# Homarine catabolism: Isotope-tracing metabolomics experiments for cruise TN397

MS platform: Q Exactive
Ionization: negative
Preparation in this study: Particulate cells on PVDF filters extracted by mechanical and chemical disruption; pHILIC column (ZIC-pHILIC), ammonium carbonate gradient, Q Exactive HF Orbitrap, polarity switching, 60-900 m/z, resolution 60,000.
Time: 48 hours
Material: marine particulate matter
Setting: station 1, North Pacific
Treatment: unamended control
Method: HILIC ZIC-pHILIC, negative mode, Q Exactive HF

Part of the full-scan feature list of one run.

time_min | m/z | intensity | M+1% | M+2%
19.62 | 99.008 | 4.8e4 | - | -
19.63 | 122.035 | 4.6e5 | - | -
19.63 | 136.939 | 5.8e4 | - | -
19.63 | 176.057 | 5.6e4 | - | -
19.63 | 188.094 | 4.3e4 | - | -
19.63 | 112.051 | 3.8e4 | - | -
19.63 | 127.014 | 3.7e4 | - | -
19.65 | 107.043 | 3.5e5 | - | -
19.65 | 153.030 | 3.9e4 | - | -
19.66 | 164.065 | 5.5e4 | - | -
19.66 | 92.013 | 3.8e4 | - | -
19.66 | 167.057 | 3.7e4 | - | -
19.69 | 98.966 | 5.0e5 | - | -
19.69 | 76.987 | 3.5e5 | - | -
19.69 | 96.008 | 1.4e5 | - | -
19.69 | 94.040 | 6.3e4 | - | -
19.69 | 97.003 | 5.7e4 | - | -
19.69 | 226.901 | 3.9e4 | - | -
19.69 | 93.019 | 3.7e4 | - | -
19.71 | 83.993 | 4.9e4 | - | -
19.73 | 99.055 | 4.5e4 | - | -
19.73 | 118.004 | 4.0e4 | - | -
19.74 | 61.036 | 9.6e4 | - | -
19.74 | 61.037 | 7.0e4 | - | -
19.76 | 204.089 | 5.0e4 | - | -
19.76 | 121.059 | 4.8e4 | - | -
19.76 | 83.032 | 4.5e4 | - | -
19.76 | 126.019 | 4.4e4 | - | -
19.77 | 214.080 | 7.2e4 | - | -
19.79 | 173.104 | 9.2e4 | - | -
19.79 | 61.009 | 4.4e4 | - | -
19.79 | 84.044 | 4.3e4 | - | -
19.79 | 96.019 | 4.3e4 | - | -
19.80 | 133.984 | 1.8e5 | - | -
19.80 | 68.024 | 4.9e4 | - | -
19.80 | 117.091 | 4.1e4 | - | -
19.80 | 227.058 | 3.7e4 | - | -
19.85 | 61.027 | 9.6e4 | - | -
19.85 | 61.043 | 4.5e4 | - | -
19.86 | 61.005 | 7.6e4 | - | -
19.90 | 122.035 | 4.8e5 | - | -
19.90 | 149.035 | 7.2e4 | - | -
19.90 | 112.985 | 4.7e4 | - | -
19.91 | 225.089 | 4.3e4 | - | -
19.93 | 208.950 | 7.1e4 | - | -
19.93 | 143.070 | 4.5e4 | - | -
19.94 | 91.039 | 5.9e4 | - | -
19.94 | 148.062 | 5.4e4 | - | -
19.94 | 122.071 | 4.9e4 | - | -
19.94 | 99.055 | 4.8e4 | - | -
19.96 | 214.080 | 9.4e4 | - | -
19.96 | 112.003 | 4.3e4 | - | -
19.96 | 153.030 | 3.7e4 | - | -
19.99 | 61.027 | 9.0e4 | - | -
19.99 | 230.105 | 5.5e4 | - | -
19.99 | 124.039 | 5.1e4 | - | -
19.99 | 114.055 | 4.6e4 | - | -
19.99 | 213.089 | 4.1e4 | - | -
19.99 | 121.059 | 4.1e4 | - | -
19.99 | 141.066 | 3.6e4 | - | -
20.00 | 180.077 | 4.3e4 | - | -
20.02 | 117.020 | 6.1e4 | - | -
20.02 | 132.039 | 3.7e4 | - | -
20.03 | 164.065 | 3.7e4 | - | -
20.05 | 156.942 | 4.8e4 | - | -
20.05 | 98.955 | 4.0e4 | - | -
20.05 | 227.058 | 3.7e4 | - | -
20.08 | 176.082 | 4.1e4 | - | -
20.10 | 76.990 | 4.6e5 | - | -
20.14 | 107.037 | 5.7e4 | - | -
20.14 | 225.089 | 4.1e4 | - | -
20.16 | 61.009 | 7.8e4 | - | -
20.17 | 61.017 | 4.5e5 | - | -
20.17 | 61.027 | 9.2e4 | - | -
20.17 | 99.008 | 4.8e4 | - | -
20.17 | 222.930 | 4.6e4 | - | -
20.17 | 207.953 | 4.5e4 | - | -
20.17 | 211.912 | 4.3e4 | - | -
20.17 | 99.055 | 4.1e4 | - | -
20.21 | 112.014 | 5.2e4 | - | -
20.22 | 108.044 | 5.1e4 | - | -
20.22 | 119.035 | 4.7e4 | - | -
20.24 | 82.960 | 3.9e4 | - | -
20.25 | 98.966 | 4.9e5 | - | -
20.25 | 199.170 | 4.4e4 | - | -
20.27 | 117.020 | 6.5e4 | - | -
20.27 | 177.041 | 4.5e4 | - | -
20.27 | 84.044 | 4.0e4 | - | -
20.28 | 162.030 | 4.4e4 | - | -
20.28 | 155.045 | 3.8e4 | - | -
20.30 | 143.107 | 2.0e5 | - | -
20.30 | 215.009 | 4.1e4 | - | -
20.31 | 127.014 | 3.7e4 | - | -
20.33 | 98.966 | 4.5e5 | - | -
20.33 | 61.115 | 1.9e5 | - | -
20.33 | 115.039 | 1.3e5 | - | -
20.34 | 132.039 | 4.4e4 | - | -
20.34 | 153.030 | 3.7e4 | - | -
20.36 | 82.029 | 5.0e5 | - | -
20.36 | 256.947 | 4.8e4 | - | -
20.36 | 113.023 | 4.4e4 | - | -
20.38 | 263.912 | 4.0e4 | - | -
20.38 | 194.906 | 3.8e4 | - | -
20.42 | 61.043 | 4.7e4 | - | -
20.42 | 93.020 | 3.9e4 | - | -
20.44 | 82.029 | 4.7e5 | - | -
20.44 | 133.984 | 1.7e5 | - | -
20.44 | 199.073 | 3.7e4 | - | -
20.45 | 61.003 | 1.0e5 | - | -
20.45 | 61.008 | 7.8e4 | - | -
20.45 | 98.955 | 6.6e4 | - | -
20.47 | 80.916 | 1.5e5 | - | -
20.47 | 78.918 | 1.3e5 | - | -
20.47 | 136.939 | 1.3e5 | - | -
20.47 | 61.998 | 1.0e5 | - | -
20.47 | 61.027 | 8.4e4 | - | -
20.47 | 211.073 | 4.0e4 | - | -
20.50 | 177.041 | 4.3e4 | - | -
20.51 | 81.045 | 5.0e5 | - | -
20.51 | 119.024 | 2.1e5 | - | -
20.53 | 61.004 | 6.0e4 | - | -
20.56 | 125.071 | 4.9e4 | - | -
20.58 | 89.980 | 4.0e4 | - | -
20.58 | 190.062 | 3.8e4 | - | -
20.59 | 207.953 | 3.8e4 | - | -
20.61 | 123.067 | 4.6e4 | - | -
20.62 | 61.115 | 1.8e5 | - | -
20.65 | 101.023 | 3.4e5 | - | -
20.65 | 211.912 | 5.0e4 | - | -
20.67 | 263.912 | 5.1e4 | - | -
20.67 | 112.985 | 4.9e4 | - | -
20.67 | 124.014 | 4.6e4 | - | -
20.67 | 100.998 | 4.6e4 | - | -
20.68 | 76.987 | 4.3e5 | - | -
20.68 | 200.094 | 7.8e4 | - | -
20.68 | 199.170 | 4.2e4 | - | -
20.68 | 122.024 | 4.1e4 | - | -
20.70 | 98.966 | 5.0e5 | - | -
20.70 | 159.067 | 4.2e5 | - | -
20.70 | 157.051 | 4.1e5 | - | -
20.70 | 171.067 | 3.9e5 | - | -
20.70 | 138.066 | 3.1e5 | - | -
20.70 | 119.024 | 2.6e5 | - | -
20.70 | 173.046 | 2.2e5 | - | -
20.70 | 198.078 | 1.8e5 | - | -
20.70 | 173.083 | 1.5e5 | - | -
20.70 | 78.918 | 1.5e5 | - | -
20.70 | 162.030 | 6.8e4 | - | -
20.70 | 137.071 | 6.0e4 | - | -
20.70 | 157.011 | 5.7e4 | - | -
20.70 | 127.014 | 5.7e4 | - | -
20.70 | 92.013 | 5.5e4 | - | -
20.70 | 226.901 | 5.0e4 | - | -
20.70 | 156.041 | 5.0e4 | - | -
20.70 | 243.100 | 4.8e4 | - | -
20.70 | 149.082 | 4.7e4 | - | -
20.70 | 114.055 | 3.7e4 | - | -
20.72 | 99.019 | 4.2e5 | - | -
20.72 | 113.035 | 2.3e5 | - | -
20.72 | 140.046 | 2.1e5 | - | -
20.72 | 144.056 | 2.0e5 | - | -
20.72 | 214.081 | 9.1e4 | - | -
20.72 | 208.950 | 6.3e4 | - | -
20.72 | 112.051 | 6.1e4 | - | -
20.72 | 91.039 | 5.0e4 | - | -
20.73 | 94.029 | 2.2e5 | - | -
20.73 | 185.083 | 8.2e4 | - | -
20.73 | 225.089 | 8.1e4 | - | -
20.73 | 169.051 | 7.9e4 | - | -
20.73 | 229.084 | 6.0e4 | - | -
20.73 | 103.014 | 5.8e4 | - | -
20.73 | 188.094 | 5.2e4 | - | -
20.73 | 164.057 | 4.7e4 | - | -
20.73 | 168.077 | 4.4e4 | - | -
20.73 | 134.054 | 4.1e4 | - | -
20.75 | 89.013 | 2.4e5 | - | -
20.75 | 196.062 | 6.9e4 | - | -
20.75 | 189.041 | 5.8e4 | - | -
20.76 | 61.027 | 9.5e4 | - | -
20.76 | 149.962 | 5.4e4 | - | -
20.76 | 218.068 | 4.8e4 | - | -
20.78 | 98.024 | 4.4e5 | - | -
20.78 | 228.070 | 4.6e4 | - | -
20.78 | 180.041 | 4.3e4 | - | -
20.79 | 107.043 | 5.1e5 | - | -
20.79 | 111.055 | 4.6e5 | - | -
20.79 | 139.050 | 2.0e5 | - | -
20.79 | 104.024 | 1.7e5 | - | -
20.79 | 216.089 | 1.4e5 | - | -
20.79 | 200.057 | 8.5e4 | - | -
20.79 | 93.045 | 8.3e4 | - | -
20.79 | 182.057 | 7.7e4 | - | -
20.79 | 119.035 | 7.7e4 | - | -
20.79 | 176.057 | 7.4e4 | - | -
20.79 | 146.046 | 7.4e4 | - | -
20.79 | 167.057 | 7.0e4 | - | -
20.79 | 96.044 | 6.5e4 | - | -
20.79 | 185.046 | 5.8e4 | - | -
20.79 | 158.055 | 5.0e4 | - | -
20.79 | 188.046 | 4.6e4 | - | -
20.81 | 121.040 | 3.8e5 | - | -
20.81 | 147.067 | 3.3e5 | - | -
20.81 | 199.073 | 5.5e4 | - | -
20.81 | 102.019 | 4.6e4 | - | -
20.84 | 89.980 | 6.4e4 | - | -
20.84 | 137.054 | 5.7e4 | - | -
20.84 | 217.073 | 5.3e4 | - | -
20.84 | 108.032 | 4.5e4 | - | -
20.85 | 184.062 | 1.1e5 | - | -
20.85 | 188.057 | 1.0e5 | - | -
20.85 | 156.056 | 7.8e4 | - | -
20.85 | 155.036 | 7.4e4 | - | -
20.85 | 99.008 | 6.0e4 | - | -
20.85 | 93.019 | 5.2e4 | - | -
20.85 | 155.045 | 4.9e4 | - | -
20.85 | 151.039 | 4.4e4 | - | -
20.85 | 211.074 | 4.3e4 | - | -
20.85 | 255.100 | 4.3e4 | - | -
20.87 | 190.073 | 1.7e5 | - | -
20.87 | 165.041 | 7.0e4 | - | -
20.87 | 82.960 | 4.4e4 | - | -
20.87 | 119.048 | 4.3e4 | - | -
20.87 | 178.073 | 3.9e4 | - | -
20.89 | 109.941 | 6.7e4 | - | -
20.89 | 164.065 | 6.2e4 | - | -
20.90 | 256.947 | 5.0e4 | - | -
20.90 | 163.070 | 3.7e4 | - | -
20.92 | 119.060 | 1.1e5 | - | -
20.92 | 61.027 | 1.0e5 | - | -
20.92 | 115.029 | 9.6e4 | - | -
20.92 | 92.959 | 3.9e4 | - | -
20.93 | 168.041 | 7.2e4 | - | -
20.93 | 93.028 | 7.2e4 | - | -
20.93 | 121.059 | 5.3e4 | - | -
20.93 | 145.040 | 4.1e4 | - | -
20.95 | 126.030 | 9.5e4 | - | -
20.95 | 203.093 | 9.1e4 | - | -
20.96 | 121.051 | 4.8e5 | - | -
20.96 | 165.078 | 1.3e5 | - | -
20.98 | 80.024 | 9.3e4 | - | -
20.98 | 107.037 | 8.3e4 | - | -
20.98 | 135.038 | 5.8e4 | - | -
20.98 | 149.082 | 5.2e4 | - | -
20.98 | 156.041 | 4.1e4 | - | -
20.98 | 180.041 | 3.9e4 | - | -
20.98 | 143.070 | 3.9e4 | - | -
20.99 | 94.004 | 1.9e5 | - | -
20.99 | 137.071 | 5.0e4 | - | -
20.99 | 102.019 | 4.9e4 | - | -
21.01 | 150.066 | 4.9e5 | - | -
21.01 | 186.078 | 2.7e5 | - | -
21.01 | 137.046 | 1.3e5 | - | -
21.01 | 161.083 | 1.1e5 | - | -
21.01 | 191.093 | 8.4e4 | - | -
21.01 | 69.016 | 7.6e4 | - | -
21.01 | 158.072 | 7.0e4 | - | -
21.01 | 190.062 | 6.7e4 | - | -
21.01 | 126.019 | 5.6e4 | - | -
21.01 | 199.074 | 5.5e4 | - | -
21.01 | 230.105 | 5.4e4 | - | -
21.01 | 220.084 | 5.3e4 | - | -
21.01 | 218.068 | 5.2e4 | - | -
21.01 | 99.055 | 4.4e4 | - | -
21.04 | 178.073 | 4.9e4 | - | -
21.06 | 137.940 | 1.5e5 | - | -
21.07 | 124.040 | 5.9e4 | - | -
21.07 | 146.046 | 5.6e4 | - | -
21.07 | 227.058 | 5.2e4 | - | -
21.07 | 170.047 | 4.3e4 | - | -
21.09 | 133.984 | 1.7e5 | - | -
21.10 | 61.998 | 1.1e5 | - | -
21.13 | 68.024 | 6.1e4 | - | -
21.15 | 176.082 | 7.6e4 | - | -
21.15 | 122.071 | 5.9e4 | - | -
21.15 | 168.077 | 5.6e4 | - | -
21.15 | 217.073 | 5.2e4 | - | -
21.15 | 181.072 | 4.7e4 | - | -
21.15 | 182.057 | 4.5e4 | - | -
21.15 | 174.042 | 4.2e4 | - | -
21.15 | 222.930 | 4.0e4 | - | -
21.15 | 103.029 | 3.9e4 | - | -
21.16 | 156.942 | 5.5e4 | - | -
21.18 | 148.062 | 6.8e4 | - | -
21.18 | 61.043 | 5.2e4 | - | -
21.18 | 113.023 | 5.1e4 | - | -
21.18 | 256.947 | 4.6e4 | - | -
21.18 | 92.959 | 4.5e4 | - | -
21.18 | 160.070 | 4.2e4 | - | -
21.19 | 91.012 | 5.5e4 | - | -
21.19 | 146.046 | 4.6e4 | - | -
21.19 | 207.953 | 4.3e4 | - | -
21.19 | 187.073 | 4.1e4 | - | -
21.19 | 226.900 | 4.1e4 | - | -
21.21 | 164.082 | 1.1e5 | - | -
21.21 | 199.062 | 7.6e4 | - | -
21.21 | 112.003 | 6.3e4 | - | -
21.21 | 136.014 | 6.2e4 | - | -
21.21 | 141.066 | 5.4e4 | - | -
21.21 | 243.100 | 5.3e4 | - | -
21.21 | 121.059 | 4.9e4 | - | -
21.21 | 108.027 | 4.3e4 | - | -
21.21 | 126.066 | 3.8e4 | - | -
21.21 | 139.014 | 3.8e4 | - | -
21.22 | 135.944 | 3.2e5 | - | -
21.22 | 117.045 | 8.3e4 | - | -
21.22 | 92.013 | 6.6e4 | - | -
21.22 | 83.032 | 5.0e4 | - | -
21.22 | 109.003 | 4.8e4 | - | -
21.22 | 145.040 | 4.3e4 | - | -
21.26 | 93.019 | 4.8e4 | - | -
21.26 | 126.019 | 4.7e4 | - | -
21.27 | 177.078 | 2.4e5 | - | -
21.27 | 174.078 | 8.7e4 | - | -
21.27 | 218.068 | 7.7e4 | - | -
21.27 | 230.105 | 6.4e4 | - | -
21.27 | 207.088 | 6.1e4 | - | -
21.27 | 149.082 | 4.5e4 | - | -
21.27 | 218.105 | 4.4e4 | - | -
21.27 | 199.073 | 3.8e4 | - | -
21.29 | 108.056 | 1.7e5 | - | -
21.30 | 108.039 | 1.1e5 | - | -
21.30 | 61.036 | 1.0e5 | - | -
21.30 | 107.037 | 9.1e4 | - | -
21.30 | 214.081 | 8.8e4 | - | -
21.30 | 122.024 | 5.5e4 | - | -
21.30 | 100.998 | 4.8e4 | - | -
21.30 | 143.070 | 4.6e4 | - | -
21.33 | 61.009 | 1.3e5 | - | -
21.33 | 157.011 | 6.9e4 | - | -
21.33 | 153.030 | 6.2e4 | - | -
21.33 | 88.039 | 6.0e4 | - | -
21.33 | 144.019 | 4.6e4 | - | -
21.35 | 134.071 | 1.6e5 | - | -
21.35 | 232.084 | 5.4e4 | - | -
21.38 | 158.072 | 6.9e4 | - | -
21.38 | 219.088 | 5.4e4 | - | -
21.38 | 188.094 | 4.3e4 | - | -
21.38 | 263.912 | 3.8e4 | - | -
21.38 | 255.100 | 3.7e4 | - | -
21.39 | 61.002 | 2.6e5 | - | -
21.39 | 156.041 | 4.4e4 | - | -
21.41 | 61.004 | 9.4e4 | - | -
21.41 | 124.059 | 4.6e4 | - | -
21.43 | 61.017 | 4.4e5 | - | -
21.43 | 61.009 | 9.9e4 | - | -
21.43 | 112.985 | 4.8e4 | - | -
21.44 | 82.960 | 5.7e4 | - | -
21.46 | 162.078 | 7.7e4 | - | -
21.46 | 103.014 | 6.3e4 | - | -
21.46 | 203.057 | 6.1e4 | - | -
21.46 | 182.056 | 5.4e4 | - | -
21.46 | 146.046 | 5.1e4 | - | -
21.46 | 108.027 | 4.3e4 | - | -
21.47 | 61.036 | 9.0e4 | - | -
21.47 | 109.003 | 4.1e4 | - | -
21.47 | 153.066 | 3.7e4 | - | -
21.49 | 160.070 | 4.3e4 | - | -
21.50 | 91.039 | 5.3e4 | - | -
21.52 | 134.981 | 2.0e5 | - | -
21.52 | 115.006 | 5.8e4 | - | -
21.53 | 92.959 | 5.4e4 | - | -
21.55 | 95.979 | 9.9e4 | - | -
21.55 | 164.057 | 4.7e4 | - | -
21.57 | 96.959 | 4.6e5 | - | -
21.57 | 228.070 | 5.5e4 | - | -
21.58 | 117.091 | 4.2e4 | - | -
21.61 | 144.019 | 5.9e4 | - | -
21.61 | 205.159 | 4.2e4 | - | -
21.61 | 211.073 | 3.9e4 | - | -
21.63 | 176.057 | 7.2e4 | - | -
21.63 | 170.047 | 5.0e4 | - | -
21.63 | 119.043 | 4.5e4 | - | -
21.63 | 126.019 | 4.4e4 | - | -
21.63 | 229.084 | 4.1e4 | - | -
21.64 | 207.953 | 4.6e4 | - | -
21.64 | 109.003 | 4.3e4 | - | -
21.64 | 185.046 | 4.0e4 | - | -
21.64 | 220.084 | 3.8e4 | - | -
21.64 | 113.023 | 3.8e4 | - | -
21.64 | 131.043 | 3.7e4 | - | -
21.67 | 101.023 | 3.7e5 | - | -
21.67 | 82.048 | 5.1e4 | - | -
21.67 | 182.047 | 3.8e4 | - | -
21.69 | 149.054 | 7.9e4 | - | -
21.69 | 172.051 | 6.5e4 | - | -
21.69 | 112.051 | 5.9e4 | - | -
21.69 | 217.073 | 5.1e4 | - | -
21.70 | 96.056 | 2.0e5 | - | -
21.70 | 66.017 | 6.0e4 | - | -
21.70 | 207.088 | 5.6e4 | - | -
21.72 | 141.066 | 7.1e4 | - | -
21.72 | 213.088 | 5.3e4 | - | -
21.72 | 153.066 | 4.4e4 | - | -
21.72 | 181.073 | 4.1e4 | - | -
21.72 | 149.083 | 3.8e4 | - | -
21.74 | 135.038 | 5.5e4 | - | -
21.75 | 61.017 | 3.5e5 | - | -
21.75 | 116.927 | 1.8e5 | - | -
21.75 | 100.985 | 1.3e5 | - | -
21.75 | 214.080 | 7.5e4 | - | -
